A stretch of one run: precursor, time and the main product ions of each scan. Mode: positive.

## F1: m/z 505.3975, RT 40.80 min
105.144=2,151.084=2,192.149=4,233.145=2,253.115=3,257.242=4,279.227=6,281.199=6,283.116=3,302.134=3,305.104=3,311.361=4,314.286=6,317.108=3,319.225=8,332.294=6,341.381=5,380.374=3,403.371=2,405.451=3,429.217=9,441.470=6,442.193=3,443.305=4,447.449=4,448.550=4,451.550=2,459.456=13,460.443=100,469.651=5,470.461=3,487.472=23,488.529=18.

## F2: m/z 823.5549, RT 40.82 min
104.107=39,116.938=3,120.966=18,132.945=3,146.981=8,184.072=78,185.076=6,197.202=3,206.054=7,222.013=38,223.017=5,225.114=4,241.176=4,246.904=8,305.979=100,455.462=4,646.456=10,691.247=3,698.411=4,699.438=4,786.603=3.

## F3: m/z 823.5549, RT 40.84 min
184.039=19,221.950=40,222.959=5,237.116=6,305.939=100,306.919=10,341.315=7,385.258=15,459.252=7,492.454=6,541.429=8,624.563=10,629.074=12,630.048=7,637.640=8,638.601=28,651.661=10,705.670=9,721.625=14,722.489=22,725.769=12,728.597=8,736.174=9,747.723=11,760.547=7,763.764=26,764.538=28,765.526=17,769.367=6,778.466=28,782.009=6,787.432=27,791.755=5,804.698=18,805.606=85,806.682=34.

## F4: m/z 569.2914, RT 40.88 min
401.106=19,457.168=100,513.230=12.

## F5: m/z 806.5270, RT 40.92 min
184.002=26,324.303=2,341.383=2,385.403=2,417.302=3,419.112=2,435.502=2,491.677=3,505.267=3,515.604=4,521.248=2,533.541=18,589.567=11,599.559=2,603.564=10,607.524=100,608.187=5,619.525=2,621.569=37,625.599=8,650.538=2,652.305=2,661.506=7,665.690=8,687.556=13,694.670=5,701.617=10,705.610=17,719.544=9,724.602=6,743.667=3,746.609=3,747.606=7,774.482=3,788.561=38,789.596=2.

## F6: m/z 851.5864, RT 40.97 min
102.055=20,124.937=26,142.947=6,157.196=4,184.072=21,211.969=12,225.985=11,243.994=100,244.997=13,284.026=42,285.029=8,373.207=8,374.214=14,399.227=10,421.204=6,437.200=7,452.712=4,459.881=5,463.211=7,469.882=4,490.231=7,491.232=6,501.269=6,522.252=12,523.259=12,611.252=7,659.683=4,707.904=4,711.876=4,726.130=4,750.446=17,751.457=4,765.522=4,765.601=4,819.470=64,820.481=10.

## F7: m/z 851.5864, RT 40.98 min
324.238=24,385.251=15,465.280=2,496.364=7,566.290=21,607.525=100,666.649=3,793.599=2,806.514=16,833.681=4,851.576=89.

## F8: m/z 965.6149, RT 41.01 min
269.078=13,306.095=13,339.248=11,423.766=12,425.349=21,481.352=19,517.274=15,581.533=12,600.209=11,625.637=19,626.497=14,631.562=14,636.616=16,670.454=18,719.676=17,723.779=18,747.629=15,765.954=12,767.794=14,769.804=10,780.572=33,812.840=20,819.695=38,829.754=10,866.811=21,872.050=25,905.828=34,906.725=20,907.891=20,921.254=13,922.123=15,923.627=13,929.763=32,933.712=26,947.797=100,948.822=37.

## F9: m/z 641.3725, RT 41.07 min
194.995=100,221.244=4,283.225=10,311.273=4,351.325=4,353.216=4,354.936=6,385.336=9,386.251=4,393.448=6,399.348=4,451.184=4,456.480=9,469.315=8,481.521=4,483.423=4,495.411=8,517.512=40,521.343=5,527.330=4,543.422=5,565.573=7,567.551=5,577.951=12,578.665=14,580.626=4,581.604=6,583.469=9,594.303=5,595.558=5,596.486=4,597.249=4,609.555=6,622.669=5,623.496=37,624.516=13.

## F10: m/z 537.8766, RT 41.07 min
149.044=47,150.044=5,151.041=7,167.054=10,221.084=9,223.062=6,224.063=4,232.787=4,239.096=4,240.097=4,263.900=11,281.050=36,282.050=28,283.046=28,299.060=49,300.061=29,301.058=38,304.903=27,322.914=46,341.012=5,343.016=7,344.977=8,345.976=5,346.973=11,360.030=5,360.837=24,361.025=9,394.840=7,415.034=7,416.036=15,417.033=27,419.850=100,435.846=11,436.853=8,453.856=15,478.864=81.

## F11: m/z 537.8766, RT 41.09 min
281.065=13,282.044=14,283.109=11,419.974=2,461.335=2,475.483=2,477.223=3,478.935=3,481.343=2,493.442=4,504.072=18,505.122=44,520.086=69,521.171=100,522.041=3.

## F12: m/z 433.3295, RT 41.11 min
85.079=33,127.044=57,141.090=64,148.971=24,167.099=2,210.996=4,269.079=3,275.156=91,279.280=3,289.093=100,293.171=32,307.206=30,319.022=3,320.924=38,321.961=4,322.932=28,345.234=2,370.251=4,377.195=2,388.238=3,415.304=13,416.282=5,424.843=2.

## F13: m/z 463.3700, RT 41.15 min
83.107=6,85.092=21,99.076=29,100.054=18,141.085=45,142.079=28,143.161=10,149.074=10,149.984=5,155.019=30,156.155=34,157.173=11,167.084=6,182.988=5,288.257=6,289.213=25,290.263=42,291.138=47,295.092=12,303.032=11,304.225=41,305.153=43,307.174=16,308.160=23,309.181=35,322.285=17,323.174=25,333.068=29,351.165=99,400.416=5,403.254=7,405.296=7,417.420=7,427.405=6,445.510=60,446.157=100.

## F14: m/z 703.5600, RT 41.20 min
184.033=100,185.018=30,186.033=12,685.634=18.

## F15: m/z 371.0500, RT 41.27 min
110.989=3,129.016=14,147.014=10,195.016=23,203.078=3,237.070=3,241.122=15,259.165=43,286.963=2,295.054=9,310.952=11,325.233=5,326.286=5,329.020=100,352.342=3,353.184=21,355.081=21.

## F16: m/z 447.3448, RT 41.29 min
99.112=12,141.076=59,148.996=10,289.097=100,307.181=23.

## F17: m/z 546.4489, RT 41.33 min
289.180=3,441.280=2,446.323=6,447.380=100,448.279=2,459.176=4,465.503=3,483.388=6,486.520=4,488.451=3,489.446=3,501.432=7,528.511=24,529.531=32,546.446=5.

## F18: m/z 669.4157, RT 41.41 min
191.247=7,195.156=7,215.197=7,309.374=13,341.296=8,369.235=8,409.346=7,432.181=8,484.569=23,524.636=10,534.598=8,545.524=13,549.344=11,557.433=8,564.341=7,570.612=14,571.538=58,587.602=7,595.529=8,605.550=11,606.583=23,608.619=6,609.571=19,610.711=12,611.420=48,613.371=100,623.499=25,624.553=70,625.570=7,633.603=14,637.519=6,639.126=7,642.506=10,650.965=18,651.616=31,652.499=18.

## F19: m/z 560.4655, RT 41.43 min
195.120=3,213.033=3,232.212=2,238.253=4,247.991=2,311.211=3,323.245=2,327.344=3,388.082=2,407.397=5,429.394=5,430.342=3,432.343=3,444.306=2,460.055=4,461.328=100,462.324=3,469.398=2,479.271=6,481.388=3,484.512=3,487.468=2,497.436=14,498.480=5,500.377=10,501.477=3,502.384=6,515.469=10,525.520=3,537.817=2,542.439=38,543.523=10,551.978=2.

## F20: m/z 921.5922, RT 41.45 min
282.967=20,288.150=13,293.041=12,385.368=12,407.473=11,467.324=12,500.420=22,569.437=19,598.524=21,601.553=19,617.654=11,631.627=16,637.277=25,661.629=60,670.592=87,677.990=14,683.795=13,704.189=13,707.507=20,721.721=13,725.583=11,729.540=11,736.983=24,742.613=19,757.671=11,765.607=13,828.716=29,832.671=12,835.849=11,836.672=30,845.586=20,858.759=16,874.761=29,875.871=18,885.635=23,903.742=100.

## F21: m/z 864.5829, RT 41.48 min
207.996=6,258.139=13,342.129=5,385.273=6,400.381=7,538.472=7,565.640=6,568.377=8,601.667=9,607.369=29,608.118=7,623.700=6,645.545=6,653.649=8,657.708=5,679.602=100,680.375=7,719.656=7,723.622=8,724.584=67,728.405=11,736.776=11,758.818=11,763.635=18,766.866=6,777.609=30,782.696=7,783.765=6,802.718=7,804.601=21,806.685=8,811.536=6,832.465=58,833.085=13,846.499=24,847.785=16.

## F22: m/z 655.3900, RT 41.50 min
175.167=12,194.997=100,264.308=12,265.229=13,325.278=9,332.189=11,343.345=9,369.291=24,383.458=12,391.355=9,469.386=21,475.543=11,477.234=11,483.474=12,499.320=13,506.038=9,522.515=9,525.320=20,539.410=8,541.363=19,543.278=11,550.819=15,565.643=11,568.556=11,574.597=18,579.486=13,580.332=9,583.556=8,592.816=13,597.588=24,599.480=26,610.414=12,611.511=16,619.568=11,637.616=91,638.622=32.

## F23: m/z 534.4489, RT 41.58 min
169.114=12,174.032=6,180.920=10,183.101=5,245.141=6,253.251=5,261.027=5,268.061=6,290.206=5,301.210=7,313.166=5,346.361=7,403.495=5,404.409=15,409.341=6,417.106=10,428.083=9,439.236=8,447.409=18,453.358=12,457.239=7,461.345=8,471.310=25,473.864=7,474.701=33,476.423=24,486.430=5,487.430=8,488.485=12,489.364=51,490.562=11,492.379=6,516.430=100,517.294=62,525.455=15,526.177=6.

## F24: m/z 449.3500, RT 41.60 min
85.100=23,99.058=15,100.071=11,141.068=63,142.037=53,143.049=15,148.930=13,149.980=8,150.903=7,289.045=39,290.129=100,291.119=82,307.255=5,308.150=21,309.234=24,313.233=3,389.351=4,391.274=2,404.236=6,430.357=3,431.406=23,433.182=3.

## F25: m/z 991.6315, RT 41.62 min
483.435=8,560.523=9,566.395=7,578.484=10,583.508=18,591.324=9,593.529=15,598.462=17,659.367=18,676.649=10,704.295=9,724.656=32,725.648=13,731.426=25,740.573=62,758.476=8,769.710=15,773.572=10,793.535=8,809.628=11,816.585=18,833.885=11,838.804=10,843.512=16,848.592=12,850.593=21,851.688=37,870.439=40,873.403=8,906.597=37,917.679=21,931.930=10,932.815=10,944.620=100,959.576=8,973.779=38.

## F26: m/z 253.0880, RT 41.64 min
123.126=3,147.175=5,151.156=8,155.200=2,169.151=7,177.188=3,193.152=19,195.076=53,197.187=7,207.237=11,208.097=5,209.062=2,211.041=87,225.206=4,235.203=100,236.290=8.

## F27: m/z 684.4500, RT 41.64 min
100.112=6,149.044=22,167.055=4,184.072=33,209.010=3,221.083=38,223.062=6,225.042=27,239.093=18,264.787=2,266.995=5,267.968=3,281.050=11,285.008=11,295.101=4,299.061=14,341.016=66,355.068=77,359.027=100,400.983=8,415.036=3,418.992=6,429.087=74,446.231=3,449.136=4,475.002=4,499.236=16,555.299=30,602.747=3,611.367=10.

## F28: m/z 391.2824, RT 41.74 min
71.096=12,113.120=33,148.976=98,167.007=25,233.157=2,261.067=16,265.025=3,279.114=100,373.300=8.

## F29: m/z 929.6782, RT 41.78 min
286.970=100,288.064=9,303.247=9,309.997=10,376.272=14,377.228=11,439.479=12,469.358=41,475.310=9,476.322=13,483.383=41,529.349=19,559.412=17,591.611=16,597.669=10,609.704=13,624.652=22,674.129=11,679.759=13,687.480=22,756.835=16,771.927=10,776.260=18,786.600=14,797.605=9,799.402=9,808.359=9,812.425=10,844.675=31,869.755=42,871.426=11,872.540=10,893.882=22,899.769=12,911.558=39,912.939=41.

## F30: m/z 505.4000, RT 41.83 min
123.109=3,153.070=3,154.879=4,177.122=4,195.080=5,229.139=6,230.172=4,232.247=3,265.282=3,267.195=4,279.236=3,281.131=6,283.105=18,319.104=6,331.169=3,333.110=3,345.229=4,385.140=3,391.140=3,408.267=4,417.308=9,419.125=5,426.251=4,431.291=12,443.706=3,445.449=8,447.235=15,459.401=15,460.335=100,463.381=4,468.690=3,475.570=4,486.485=3,487.380=35,488.377=32,489.117=7.

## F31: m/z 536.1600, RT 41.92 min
147.065=3,149.044=48,167.055=12,221.083=12,223.062=11,225.042=2,239.094=5,281.050=78,299.060=100,326.964=4,341.016=10,344.975=16,355.071=2,359.027=17,415.035=58,417.855=4,476.869=7,503.105=7.

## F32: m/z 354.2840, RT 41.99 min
103.065=100,175.067=79,309.321=4,336.391=8,337.220=34.

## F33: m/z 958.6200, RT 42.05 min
287.036=13,291.209=14,509.521=9,599.586=14,600.787=21,606.373=11,628.466=14,652.812=21,653.630=87,664.464=9,685.948=12,695.454=13,716.675=10,720.724=16,730.536=13,782.911=14,811.666=12,819.568=14,828.715=12,835.135=15,840.296=15,852.716=9,855.459=23,860.741=12,863.725=10,868.541=14,871.573=10,873.610=30,892.703=17,895.817=24,900.646=48,901.765=10,906.821=9,914.277=9,922.519=21,940.631=100.

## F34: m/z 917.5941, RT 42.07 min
219.117=23,286.956=21,362.129=12,469.353=40,470.287=70,471.302=50,524.287=12,557.431=10,564.200=47,576.280=10,592.276=9,611.643=9,612.704=15,629.600=66,630.463=17,648.377=9,657.540=20,675.702=12,686.496=9,742.583=20,743.600=22,772.596=26,798.586=16,799.574=100,815.630=15,819.115=10,832.611=15,843.495=11,852.706=14,857.521=21,869.346=11,872.438=19,881.491=9,882.774=18,899.578=60,900.755=11.

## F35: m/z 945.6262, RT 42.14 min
219.176=21,261.224=7,279.160=29,354.199=3,362.217=24,363.088=3,410.227=4,464.331=3,466.295=3,480.799=4,526.460=3,562.333=3,564.450=6,578.642=4,579.486=4,624.524=100,625.425=3,632.594=3,723.716=3,725.610=12,742.482=3,743.559=3,760.807=3,770.494=9,782.639=2,783.752=6,787.697=6,798.581=5,799.623=9,800.715=3,826.574=7,845.649=3,881.552=3,885.632=5,886.545=3,927.666=8.

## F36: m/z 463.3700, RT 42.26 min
99.075=21,113.154=6,114.148=5,141.099=44,142.122=31,143.091=11,148.991=6,150.025=6,155.087=44,156.206=33,157.176=12,166.974=5,182.888=3,277.068=5,289.060=27,290.150=55,291.117=62,295.162=7,303.318=14,304.263=42,305.187=51,308.175=23,309.201=18,321.339=4,322.319=17,323.268=19,333.165=10,351.241=25,400.277=4,403.347=5,405.307=5,418.320=3,430.270=4,444.499=6,445.509=44,446.168=100.

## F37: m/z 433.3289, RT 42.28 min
85.092=32,99.075=14,127.065=52,141.061=58,148.954=16,210.933=3,238.996=3,275.101=100,289.107=86,293.170=31,307.165=22,318.927=3,320.902=26,321.881=4,322.981=21,345.172=2,373.314=3,375.145=2,388.264=3,415.300=15,416.242=3.

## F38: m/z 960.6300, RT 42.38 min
312.175=28,352.114=23,357.192=23,434.197=24,459.214=23,549.285=19,557.030=16,591.342=29,593.447=30,630.399=37,632.098=19,647.603=24,650.265=22,651.563=37,655.541=59,676.306=27,700.493=25,739.527=26,772.735=21,784.742=36,799.966=31,813.594=20,820.778=31,839.743=19,841.529=22,873.768=23,888.667=57,899.660=25,900.789=17,902.749=79,916.903=51,922.562=19,924.566=34,928.564=71,930.717=31,942.966=100.

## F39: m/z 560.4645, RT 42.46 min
150.079=3,201.125=4,253.081=4,255.123=6,265.173=3,269.226=3,290.303=5,303.159=3,309.216=3,325.213=3,337.249=3,343.372=3,355.033=6,361.370=12,368.153=3,370.012=5,387.411=3,425.023=3,433.157=3,461.359=100,463.353=3,465.812=3,479.378=11,481.370=4,484.468=6,485.501=3,497.263=19,498.564=4,500.322=9,509.208=4,514.508=4,515.424=16,518.901=4,524.414=5,542.384=37,543.464=17.

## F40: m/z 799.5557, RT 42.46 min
96.128=3,124.044=3,139.057=3,163.112=4,168.904=3,184.072=100,185.076=6,193.036=10,197.850=3,208.823=2,219.135=9,219.173=78,234.160=32,240.066=3,267.949=2,306.109=4,307.115=27,327.177=2,363.177=62,469.221=4,485.121=3,525.283=7,552.477=3,581.341=4,587.772=3,616.487=4,679.238=2.

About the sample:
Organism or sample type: Mus musculus
Instrument: LTQ Orbitrap Velos
This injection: method: lipidomics LC-MS/MS positive mode, LTQ Orbitrap Velos; time: 1 days; material: lung
Title: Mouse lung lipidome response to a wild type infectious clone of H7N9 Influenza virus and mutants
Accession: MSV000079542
